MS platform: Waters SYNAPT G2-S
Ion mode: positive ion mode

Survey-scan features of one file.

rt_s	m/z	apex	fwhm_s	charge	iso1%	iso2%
1376	838.233	4.9e2	41	-	-	-
1376	297.217	4.8e2	32	-	-	-
1376	363.306	4.4e2	34	-	-	-
1376	153.091	4.0e2	16	-	-	-
1380	804.652	9.4e2	107	-	-	-
1380	570.593	6.0e2	54	-	-	-
1380	703.503	6.0e2	46	-	-	-
1380	549.483	5.8e2	41	-	-	-
1380	371.062	4.9e2	73	-	-	-
1380	753.471	4.9e2	49	-	-	-
1380	212.164	4.7e2	46	-	-	-
1380	761.569	4.6e2	71	-	-	-
1380	468.390	4.5e2	37	-	-	-
1380	211.181	4.2e2	75	-	-	-
1384	585.286	1.3e3	259	-	-	-
1384	801.622	8.6e2	107	-	-	-
1384	512.412	6.7e2	75	-	-	-
1384	720.514	5.9e2	53	-	-	-
1384	379.194	4.9e2	41	-	-	-
1384	354.287	4.6e2	29	-	-	-
1384	207.187	4.5e2	53	-	-	-
1384	685.451	3.5e2	29	-	-	-
1388	845.683	1.4e3	34	-	-	-
1388	788.611	1.0e3	32	-	-	-
1388	693.446	6.4e2	66	-	-	-
1388	407.334	5.1e2	54	-	-	-
1388	359.241	4.8e2	25	-	-	-
1388	571.269	4.6e2	29	-	-	-
1388	403.358	4.6e2	20	-	-	-
1392	816.654	1.5e3	124	-	-	-
1392	832.690	1.1e3	136	-	-	-
1392	733.537	7.2e2	103	-	-	-
1392	844.697	6.5e2	95	-	-	-
1392	840.640	6.4e2	61	-	-	-
1392	517.345	5.9e2	124	-	-	-
1392	819.669	5.4e2	71	-	-	-
1392	251.047	5.4e2	49	-	-	-
1392	188.127	5.1e2	44	-	-	-
1392	325.210	4.9e2	32	-	-	-
1392	345.141	4.5e2	54	-	-	-
1392	775.631	4.0e2	37	-	-	-
1392	452.606	3.7e2	25	-	-	-
1396	827.642	1.0e3	112	-	-	-
1396	483.177	8.8e2	99	-	-	-
1396	523.301	7.8e2	271	-	-	-
1396	839.632	7.4e2	83	-	-	-
1396	101.008	6.0e2	153	-	-	-
1396	277.191	5.9e2	153	-	-	-
1396	822.750	5.9e2	210	-	-	-
1396	523.599	5.5e2	53	-	-	-
1396	501.150	5.2e2	46	-	-	-
1396	223.064	4.5e2	78	-	-	-
1396	325.328	4.5e2	29	-	-	-
1396	801.602	3.9e2	63	-	-	-
1401	847.699	7.9e2	87	-	-	-
1401	790.640	7.1e2	181	-	-	-
1401	732.542	6.9e2	83	-	-	-
1401	786.608	5.8e2	49	-	-	-
1401	190.143	5.0e2	25	-	-	-
1401	103.075	4.7e2	42	-	-	-
1401	678.470	4.6e2	24	-	-	-
1401	389.251	4.6e2	70	-	-	-
1401	352.221	4.3e2	29	-	-	-
1404	814.626	9.0e2	41	-	-	-
1404	835.584	7.0e2	46	-	-	-
1404	788.590	6.5e2	70	-	-	-
1404	820.729	5.2e2	29	-	-	-
1404	556.437	5.1e2	83	-	-	-
1404	226.143	4.8e2	37	-	-	-
1404	439.173	4.8e2	44	-	-	-
1404	104.107	4.8e2	37	-	-	-
1404	467.191	4.5e2	29	-	-	-
1409	774.586	7.3e2	75	-	-	-
1409	776.579	7.1e2	66	-	-	-
1409	747.550	7.0e2	29	-	-	-
1409	761.599	6.9e2	70	-	-	-
1409	677.466	5.2e2	90	-	-	-
1409	831.642	4.7e2	49	-	-	-
1409	218.107	4.5e2	63	-	-	-
1409	246.784	4.1e2	20	-	-	-
1409	162.900	3.9e2	29	-	-	-
1409	228.100	3.6e2	49	-	-	-
1413	382.253	1.4e3	139	-	-	-
1413	780.136	1.2e3	25	-	-	-
1413	349.186	1.1e3	66	-	-	-
1413	538.154	5.5e2	32	-	-	-
1413	818.654	5.2e2	37	-	-	-
1413	705.510	5.0e2	41	-	-	-
1413	523.471	4.9e2	197	-	-	-
1413	652.408	4.9e2	66	-	-	-
1416	731.530	1.1e3	49	-	-	-
1416	445.291	9.5e2	244	-	-	-
1416	732.136	9.5e2	82	-	-	-
1416	702.419	9.3e2	49	-	-	-
1416	783.138	7.5e2	41	-	-	-
1416	611.356	7.4e2	83	-	-	-
1416	750.521	7.0e2	36	-	-	-
1416	719.524	6.1e2	32	-	-	-
1416	709.445	5.5e2	41	-	-	-
1416	840.654	5.0e2	83	-	-	-
1421	842.660	1.2e3	66	-	-	-
1421	607.390	8.3e2	193	-	-	-
1421	349.179	8.2e2	58	-	-	-
1421	762.562	7.3e2	37	-	-	-
1421	348.158	6.6e2	58	-	-	-
1421	322.713	5.1e2	129	-	-	-
1421	252.206	4.8e2	41	-	-	-
1421	625.312	4.7e2	32	-	-	-
1425	723.515	9.8e2	46	-	-	-
1425	561.377	6.8e2	58	-	-	-
1425	363.309	4.6e2	37	-	-	-
1425	747.533	4.3e2	29	-	-	-
1425	389.398	4.0e2	29	-	-	-
1425	833.695	3.7e2	41	-	-	-
1430	437.311	1.2e3	75	-	-	-
1430	782.137	9.1e2	32	-	-	-
1430	803.634	8.4e2	37	-	-	-
1430	783.150	8.1e2	148	-	-	-
1430	815.613	6.2e2	63	-	-	-
1430	801.645	5.8e2	37	-	-	-
1430	282.155	5.6e2	46	-	-	-
1430	811.609	5.3e2	119	-	-	-
1430	129.139	4.7e2	46	-	-	-
1430	751.568	4.7e2	58	-	-	-
1430	209.011	4.1e2	46	-	-	-
1433	503.331	6.9e2	49	-	-	-
1433	278.109	5.5e2	37	-	-	-
1433	836.593	5.4e2	66	-	-	-
1433	144.927	5.1e2	127	-	-	-
1438	483.218	9.0e2	190	-	-	-
1438	839.642	8.6e2	58	-	-	-
1438	367.154	7.2e2	173	-	-	-
1438	849.445	6.5e2	66	-	-	-
1438	318.719	6.4e2	44	-	-	-
1438	838.611	5.8e2	144	-	-	-
1438	539.161	5.4e2	82	-	-	-
1438	512.414	4.9e2	29	-	-	-
1438	402.406	4.3e2	25	-	-	-
1442	149.024	7.6e2	37	-	-	-
1442	473.316	6.2e2	32	-	-	-
1442	233.164	5.1e2	34	-	-	-
1442	323.128	4.9e2	24	-	-	-
1442	831.614	4.8e2	29	-	-	-
1445	787.618	1.3e3	25	-	-	-
1445	732.535	7.8e2	63	-	-	-
1445	717.364	7.6e2	107	-	-	-
1445	847.689	5.1e2	20	-	-	-
1445	485.301	4.8e2	29	-	-	-
1445	649.420	4.8e2	29	-	-	-
1445	500.155	4.2e2	63	-	-	-
1450	843.691	1.4e3	29	-	-	-
1450	703.504	5.6e2	22	-	-	-
1450	299.160	5.2e2	58	-	-	-
1450	325.190	4.5e2	37	-	-	-
1454	327.383	9.7e2	41	-	-	-
1454	761.389	7.9e2	230	-	-	-
1454	691.485	6.3e2	34	-	-	-
1454	523.298	6.1e2	29	-	-	-
1454	244.787	4.9e2	54	-	-	-
1454	407.335	4.4e2	29	-	-	-
1459	813.629	1.5e3	127	-	-	-
1459	832.682	1.3e3	90	-	-	-
1459	747.549	6.6e2	25	-	-	-
1459	234.185	4.8e2	66	-	-	-
1459	452.606	4.4e2	29	-	-	-
1462	706.495	6.3e2	49	-	-	-
1462	345.164	5.7e2	22	-	-	-
1462	264.195	4.8e2	32	-	-	-
1462	285.291	4.5e2	70	-	-	-
1467	703.410	8.9e2	41	-	-	-
1467	454.209	8.0e2	24	-	-	-
1467	788.625	7.9e2	46	-	-	-
1467	816.620	4.7e2	34	-	-	-
1471	393.208	5.9e2	83	-	-	-
1471	503.301	4.3e2	41	-	-	-
1471	119.087	4.3e2	20	-	-	-
1479	848.767	4.8e2	41	-	-	-
1483	280.190	6.7e2	231	-	-	-
